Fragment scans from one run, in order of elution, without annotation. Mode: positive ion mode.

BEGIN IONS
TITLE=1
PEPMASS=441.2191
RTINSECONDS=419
137.055 720
141.086 265
183.153 940
187.019 558
189.162 617
215.138 470
217.159 808
231.045 676
237.112 720
239.161 720
269.131 720
315.234 573
323.175 515
340.328 970
361.321 999
387.240 573
405.366 691
421.349 647
424.350 632
439.329 294
END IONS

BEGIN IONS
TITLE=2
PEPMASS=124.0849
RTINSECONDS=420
98.964 97
124.086 999
END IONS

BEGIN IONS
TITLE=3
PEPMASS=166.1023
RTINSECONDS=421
124.087 999
125.090 513
END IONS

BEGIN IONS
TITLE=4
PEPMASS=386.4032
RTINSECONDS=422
159.077 149
165.129 134
218.964 195
232.993 256
234.059 157
247.119 165
297.278 111
351.319 149
368.295 80
368.401 96
386.400 999
END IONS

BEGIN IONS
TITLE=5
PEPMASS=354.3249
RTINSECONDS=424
95.016 72
99.062 61
113.078 81
115.054 74
131.090 97
135.074 68
149.096 58
150.097 42
187.087 47
213.177 70
253.286 58
270.144 55
287.235 59
304.012 65
311.294 41
313.292 247
331.301 999
332.312 185
333.306 42
349.320 65
352.137 43
354.322 814
END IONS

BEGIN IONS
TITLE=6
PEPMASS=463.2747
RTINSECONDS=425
133.100 227
209.189 373
221.191 176
257.164 47
284.238 227
298.109 47
299.048 81
338.059 137
383.314 999
384.323 622
395.308 129
445.272 146
463.271 120
END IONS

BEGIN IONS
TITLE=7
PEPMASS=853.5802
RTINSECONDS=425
147.097 76
187.140 77
191.009 93
210.089 94
257.069 85
261.975 82
279.153 77
344.951 110
395.301 77
408.217 84
427.210 77
465.328 94
483.302 82
507.224 135
554.325 91
563.955 85
675.976 97
693.409 99
708.053 77
808.006 108
851.560 142
853.579 999
END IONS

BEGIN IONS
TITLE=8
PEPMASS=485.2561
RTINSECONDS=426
161.136 178
188.146 164
227.144 175
263.028 48
263.053 133
271.081 113
406.308 121
407.343 124
409.304 71
410.162 90
424.385 124
438.348 102
442.226 166
451.305 121
482.418 158
483.329 96
485.251 999
END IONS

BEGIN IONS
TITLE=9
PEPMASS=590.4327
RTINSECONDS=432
152.045 28
161.129 34
187.114 30
189.164 31
199.103 23
227.125 38
267.216 31
283.168 23
319.207 30
383.305 25
393.205 22
407.308 29
411.363 315
412.363 125
413.374 31
428.363 31
429.371 31
527.232 25
529.279 34
535.234 25
587.576 35
590.432 999
END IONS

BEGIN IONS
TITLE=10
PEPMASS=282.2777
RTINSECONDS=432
109.100 181
111.082 113
113.134 191
114.092 176
135.116 103
140.121 203
157.102 118
181.080 115
230.995 78
237.219 125
243.236 115
248.242 105
265.214 133
265.248 161
266.249 143
267.086 98
282.282 999
END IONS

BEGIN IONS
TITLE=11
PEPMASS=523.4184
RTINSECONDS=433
90.065 140
133.083 350
134.087 113
135.103 136
139.153 146
169.084 92
177.109 494
179.131 152
191.125 111
195.129 106
211.104 104
221.134 206
223.063 111
241.251 227
245.083 92
265.142 100
327.174 111
327.201 215
443.323 100
480.393 127
521.364 96
523.415 999
END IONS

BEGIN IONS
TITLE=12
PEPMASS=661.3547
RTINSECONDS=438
172.096 16
175.107 16
187.158 27
195.060 16
221.143 22
249.110 29
253.188 17
265.099 16
283.075 16
287.155 23
298.189 22
351.233 16
481.292 18
541.407 110
542.421 61
557.435 18
581.392 25
581.471 30
582.434 19
623.456 16
659.442 31
661.356 999
END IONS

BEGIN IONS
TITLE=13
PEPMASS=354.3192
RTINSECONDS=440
97.046 51
113.081 74
117.073 74
118.078 56
127.095 64
147.085 65
195.135 53
247.224 51
261.226 100
285.254 53
310.270 49
312.288 64
313.293 214
324.318 55
331.299 735
331.357 51
332.238 54
332.303 147
333.310 92
338.310 80
349.317 80
354.319 999
END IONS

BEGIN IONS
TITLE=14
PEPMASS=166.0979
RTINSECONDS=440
124.089 231
166.098 999
END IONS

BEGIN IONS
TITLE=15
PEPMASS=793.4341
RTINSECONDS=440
115.079 23
117.090 24
119.090 33
195.058 23
234.055 20
319.963 19
386.276 20
401.316 20
464.327 20
568.306 23
651.453 23
673.481 36
674.507 54
691.499 37
692.502 29
693.504 57
713.529 45
715.548 19
773.485 29
789.573 19
791.485 30
793.429 999
END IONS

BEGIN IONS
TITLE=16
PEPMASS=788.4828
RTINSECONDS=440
189.132 48
207.142 42
257.176 84
269.201 45
277.213 65
287.146 61
299.269 43
409.204 49
419.261 51
433.223 57
516.737 56
647.433 48
687.563 52
690.953 49
691.495 999
692.496 568
693.514 131
695.373 43
696.378 51
696.773 44
772.458 50
786.531 72
END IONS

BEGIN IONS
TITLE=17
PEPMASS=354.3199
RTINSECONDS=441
89.042 38
99.058 82
107.046 60
109.098 49
113.078 56
121.073 61
134.093 68
147.086 59
148.085 63
149.094 45
159.116 45
165.108 52
189.123 35
313.290 215
314.289 102
331.301 999
332.306 221
335.305 63
349.304 89
349.324 110
352.208 41
354.319 864
END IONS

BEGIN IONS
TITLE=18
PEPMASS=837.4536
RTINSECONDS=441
177.118 52
185.132 41
207.098 40
227.133 39
243.125 48
263.161 46
286.169 40
299.114 38
345.192 45
346.208 44
421.314 38
431.223 48
445.270 50
691.475 47
717.517 115
718.553 47
735.511 42
737.529 58
738.553 40
757.554 51
835.553 37
837.455 999
END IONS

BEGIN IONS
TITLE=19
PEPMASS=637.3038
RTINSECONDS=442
122.032 94
161.133 106
190.167 94
203.180 97
204.189 99
240.053 89
255.180 121
281.171 92
288.252 125
295.117 215
332.194 115
337.026 910
339.023 104
393.083 327
525.190 313
526.199 101
581.245 773
582.256 364
609.438 92
617.400 89
635.417 149
637.312 999
END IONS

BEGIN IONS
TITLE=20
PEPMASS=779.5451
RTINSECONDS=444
90.063 34
117.092 33
121.103 41
134.084 44
230.927 39
270.210 30
313.272 30
395.292 33
464.273 40
475.363 35
546.343 33
561.341 30
666.440 30
677.394 40
681.384 32
697.417 29
735.801 31
775.457 30
777.467 48
777.514 37
777.574 57
779.547 999
END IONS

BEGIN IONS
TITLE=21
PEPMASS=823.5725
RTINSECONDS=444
125.095 67
153.170 108
173.093 93
186.119 90
190.092 74
213.120 88
233.176 88
271.115 99
298.105 94
300.304 73
340.036 70
348.980 87
453.737 87
459.325 96
471.211 71
509.333 68
595.362 67
619.442 70
777.418 71
809.534 76
821.543 74
823.574 999
END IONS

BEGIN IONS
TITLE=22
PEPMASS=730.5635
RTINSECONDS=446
101.060 84
117.087 112
127.150 75
132.103 80
133.083 232
135.091 92
147.126 69
157.121 99
177.109 187
184.070 91
229.144 69
299.267 76
344.335 69
365.294 74
371.249 78
377.217 84
463.287 76
496.336 69
532.303 69
713.537 168
728.522 70
730.569 999
END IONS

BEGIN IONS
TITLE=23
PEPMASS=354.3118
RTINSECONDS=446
77.006 40
97.103 48
99.078 49
129.067 34
131.089 54
147.088 55
168.078 63
168.176 36
171.117 30
257.233 58
272.153 27
303.257 48
308.902 40
313.295 270
314.298 46
329.273 34
331.301 625
332.306 171
333.309 96
348.298 49
349.319 52
354.316 999
END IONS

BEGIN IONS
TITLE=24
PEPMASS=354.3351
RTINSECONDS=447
101.042 31
113.074 38
117.070 42
121.069 38
131.087 107
147.084 59
179.062 38
183.156 34
225.209 32
313.293 195
314.289 109
331.301 999
332.307 203
333.307 34
349.310 75
END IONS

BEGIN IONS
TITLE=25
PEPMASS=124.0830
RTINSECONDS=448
123.090 136
123.114 38
124.039 106
124.087 999
END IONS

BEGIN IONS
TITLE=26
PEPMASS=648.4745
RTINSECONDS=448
125.060 28
133.082 31
135.102 22
185.087 24
190.135 26
193.131 23
221.134 22
243.174 33
287.194 24
287.239 25
289.170 22
290.126 24
319.112 24
321.220 28
447.187 27
453.331 34
519.189 28
557.387 30
561.405 29
601.342 32
644.567 32
648.475 999
END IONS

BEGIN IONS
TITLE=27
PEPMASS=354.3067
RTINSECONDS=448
89.042 71
97.045 125
97.064 41
99.061 125
101.043 73
107.049 59
117.074 41
118.094 73
125.080 60
139.158 81
141.114 51
167.109 42
182.129 65
209.077 97
313.291 242
314.297 93
315.303 75
331.303 999
332.308 242
337.303 38
349.314 97
350.327 81
END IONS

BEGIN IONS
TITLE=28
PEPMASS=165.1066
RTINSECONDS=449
124.089 841
148.088 999
END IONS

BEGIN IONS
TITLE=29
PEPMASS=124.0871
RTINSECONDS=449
82.654 18
124.086 999
END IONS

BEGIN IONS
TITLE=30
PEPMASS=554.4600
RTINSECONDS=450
114.138 81
133.089 160
155.072 64
161.079 60
175.095 55
177.113 127
211.236 57
227.125 53
265.167 54
267.121 53
284.188 72
293.203 57
327.202 125
328.219 49
360.374 45
397.328 49
487.309 56
537.433 795
537.481 70
538.444 166
539.397 60
554.463 999
END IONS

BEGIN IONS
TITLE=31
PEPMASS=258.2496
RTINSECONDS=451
111.116 999
117.086 633
125.137 717
139.113 717
167.138 675
219.202 521
END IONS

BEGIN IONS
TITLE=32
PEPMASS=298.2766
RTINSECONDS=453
95.084 145
97.102 141
103.080 78
109.101 59
113.134 87
121.100 84
125.128 81
131.103 55
151.152 75
221.220 71
239.238 506
240.236 145
247.248 93
257.046 90
257.248 999
258.249 154
275.259 239
276.255 77
END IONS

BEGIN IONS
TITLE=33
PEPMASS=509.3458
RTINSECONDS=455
97.029 122
97.103 200
111.116 141
133.089 195
161.115 122
227.123 183
227.181 119
234.964 119
264.195 124
267.130 127
293.161 132
343.333 139
358.331 161
373.961 139
395.354 119
449.339 134
473.360 127
493.413 424
493.452 166
494.420 132
507.332 119
509.344 999
END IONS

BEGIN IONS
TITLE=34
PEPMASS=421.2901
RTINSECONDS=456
107.071 132
125.035 84
130.095 146
133.084 100
159.131 96
177.113 298
183.101 96
184.939 118
195.127 398
215.168 56
280.127 74
343.312 70
347.302 64
361.324 76
384.294 74
402.304 66
405.362 999
405.450 62
406.362 312
419.207 88
419.242 78
419.291 72
END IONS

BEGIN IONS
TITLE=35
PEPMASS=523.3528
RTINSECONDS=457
101.060 240
125.035 181
147.114 211
163.110 142
190.128 95
195.171 130
211.095 999
217.156 116
237.116 116
247.144 184
314.279 299
315.276 133
335.244 104
364.257 169
377.304 169
381.329 163
405.262 127
429.145 98
441.359 492
507.413 101
521.357 655
521.409 113
END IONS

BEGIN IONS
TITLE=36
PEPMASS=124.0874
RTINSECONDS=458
83.058 39
124.087 999
END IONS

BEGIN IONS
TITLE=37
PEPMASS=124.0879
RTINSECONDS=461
123.086 16
124.038 231
124.086 999
124.261 13
124.388 12
END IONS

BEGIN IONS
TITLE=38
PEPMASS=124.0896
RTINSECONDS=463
123.093 76
123.115 14
124.038 256
124.087 999
END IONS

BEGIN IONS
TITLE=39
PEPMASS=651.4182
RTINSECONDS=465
133.084 131
165.109 155
175.113 90
175.124 90
189.105 121
211.084 119
245.116 104
263.129 150
265.159 150
292.200 114
304.262 172
350.260 136
351.228 109
379.202 322
396.173 133
474.324 131
503.428 133
510.242 102
574.441 114
649.376 194
649.426 126
651.411 999
END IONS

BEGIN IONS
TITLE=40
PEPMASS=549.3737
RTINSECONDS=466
123.042 112
169.039 95
220.861 126
243.206 53
295.165 128
297.284 218
301.151 92
330.215 73
343.167 78
357.321 78
369.312 131
381.348 89
384.185 106
487.312 106
495.839 114
507.416 117
547.203 126
547.360 352
549.369 999
END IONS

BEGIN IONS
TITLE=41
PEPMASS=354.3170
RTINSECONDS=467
97.068 65
97.108 81
117.074 173
118.074 68
147.084 103
149.092 65
151.150 64
214.175 61
230.129 63
252.279 61
269.219 62
273.146 76
313.288 364
314.296 202
331.304 999
331.390 65
332.306 398
333.299 75
349.322 177
351.306 95
352.169 67
354.318 684
END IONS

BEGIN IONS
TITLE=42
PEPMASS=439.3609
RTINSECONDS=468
95.087 196
107.965 248
109.095 179
123.117 222
161.129 243
171.110 196
173.121 252
175.147 235
179.106 192
179.185 175
191.178 307
201.163 222
205.190 184
210.083 252
217.194 239
231.178 213
309.134 184
315.245 120
366.208 154
393.345 209
423.410 162
439.358 999
END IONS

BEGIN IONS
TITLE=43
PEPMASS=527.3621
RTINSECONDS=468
89.061 279
98.095 227
151.104 334
182.088 239
187.144 429
201.160 362
225.159 279
261.176 227
263.197 257
269.225 359
313.267 270
329.242 233
357.246 481
387.233 239
407.321 205
449.336 717
467.349 999
468.361 306
507.422 463
508.425 288
524.415 245
524.450 383
END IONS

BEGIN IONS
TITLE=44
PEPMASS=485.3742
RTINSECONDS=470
97.069 82
150.063 43
175.090 67
211.163 51
242.159 62
261.158 24
270.880 33
330.148 81
342.164 45
371.193 48
399.169 39
424.284 39
453.320 27
480.342 14
483.363 56
485.381 999
END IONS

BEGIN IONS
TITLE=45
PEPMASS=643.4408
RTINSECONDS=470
126.023 213
137.015 209
158.092 217
170.116 213
175.154 213
223.143 291
227.129 594
239.264 274
311.291 311
369.193 999
386.191 213
387.198 876
391.317 246
409.353 229
437.345 274
463.328 262
469.360 393
470.349 295
472.333 233
483.377 307
625.430 737
626.451 446
END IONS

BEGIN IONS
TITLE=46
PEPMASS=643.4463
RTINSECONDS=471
117.093 360
137.010 240
139.077 250
171.099 605
181.122 250
187.104 264
213.110 840
227.126 725
228.130 490
245.146 519
317.182 245
369.201 754
370.191 255
387.197 999
455.346 418
461.354 293
470.360 264
483.373 274
497.345 259
517.356 264
622.427 250
625.433 302
END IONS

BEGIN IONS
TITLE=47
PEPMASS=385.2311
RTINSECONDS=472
111.048 106
141.124 144
159.111 104
166.078 114
177.125 102
193.079 49
202.980 81
219.185 93
233.184 112
255.205 102
255.236 79
257.878 77
263.999 118
367.323 71
383.197 65
383.349 118
385.231 999
END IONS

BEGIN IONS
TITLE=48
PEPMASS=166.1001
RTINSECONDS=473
91.050 46
107.089 52
124.088 268
139.052 46
148.088 54
166.098 999
END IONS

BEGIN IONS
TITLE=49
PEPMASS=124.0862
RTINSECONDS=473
83.058 32
124.086 999
END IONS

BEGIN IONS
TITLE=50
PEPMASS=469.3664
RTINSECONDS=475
147.119 143
159.116 212
175.149 294
189.163 482
199.148 151
201.162 260
207.159 151
207.181 132
217.200 273
229.154 167
242.202 127
243.218 138
248.170 230
249.182 289
250.188 188
391.332 146
393.349 146
409.331 175
451.359 289
453.306 127
453.348 170
469.362 999
END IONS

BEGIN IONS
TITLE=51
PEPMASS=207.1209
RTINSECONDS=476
104.051 106
124.089 74
133.086 69
148.084 58
165.108 35
191.129 69
207.124 999
END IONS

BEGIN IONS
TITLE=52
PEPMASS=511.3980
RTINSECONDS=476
97.068 331
133.099 420
159.122 411
173.156 376
174.138 486
177.170 274
191.177 583
194.124 362
201.164 544
203.179 999
214.173 349
229.162 398
232.031 283
259.165 292
263.199 376
393.354 270
409.308 380
449.344 340
451.348 561
452.367 508
453.372 460
509.354 265
END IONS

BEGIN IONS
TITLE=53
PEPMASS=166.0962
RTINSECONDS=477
124.086 421
166.098 999
END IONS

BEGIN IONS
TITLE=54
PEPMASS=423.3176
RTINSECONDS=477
101.056 487
127.112 999
181.079 597
203.184 731
207.183 828
227.158 487
267.182 585
270.190 816
327.295 512
407.372 231
421.240 548
421.329 353
END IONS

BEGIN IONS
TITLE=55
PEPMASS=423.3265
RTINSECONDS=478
130.057 418
189.168 612
203.174 999
219.171 377
243.204 438
245.226 550
256.818 153
283.173 428
323.235 459
370.364 377
378.994 377
384.230 459
421.455 397
END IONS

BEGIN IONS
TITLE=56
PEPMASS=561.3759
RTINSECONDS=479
203.176 30
225.117 28
227.124 30
249.079 29
249.114 117
250.106 60
253.119 27
255.142 26
277.149 32
291.216 23
305.139 35
313.274 32
358.240 24
359.225 34
419.254 21
423.312 21
439.310 24
483.362 29
523.434 38
542.371 35
559.119 30
561.376 999
END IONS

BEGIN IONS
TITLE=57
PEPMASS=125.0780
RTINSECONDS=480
124.087 999
124.765 11
125.085 467
END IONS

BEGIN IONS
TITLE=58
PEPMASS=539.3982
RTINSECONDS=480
95.090 242
115.075 175
118.089 179
152.003 168
183.103 138
209.113 391
221.073 134
227.133 186
228.131 130
245.142 153
284.826 198
287.072 130
313.272 488
323.294 145
335.137 227
382.293 168
389.258 134
475.408 138
521.375 201
522.375 138
523.394 198
537.384 999
END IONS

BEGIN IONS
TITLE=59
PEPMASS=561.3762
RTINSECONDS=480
189.076 57
249.109 83
257.220 87
307.213 83
347.180 90
362.278 95
365.301 65
381.312 67
413.380 49
431.253 87
437.308 67
446.299 20
461.270 72
527.443 60
541.362 69
559.430 83
561.377 999
END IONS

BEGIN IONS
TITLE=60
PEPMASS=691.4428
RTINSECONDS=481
87.044 24
117.090 30
175.124 26
191.106 37
209.079 74
227.133 67
293.186 40
317.213 26
355.214 25
359.137 25
359.220 40
369.204 27
399.204 26
447.370 25
453.227 28
481.343 25
503.340 93
657.417 27
688.440 31
689.432 72
689.472 84
691.441 999
END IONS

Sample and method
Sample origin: Homo sapiens
MS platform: maXis
Preparation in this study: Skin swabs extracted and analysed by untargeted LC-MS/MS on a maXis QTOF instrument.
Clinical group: psoriasis
Material: skin swab
Title: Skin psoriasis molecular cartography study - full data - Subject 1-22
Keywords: Skin, Psoriasis
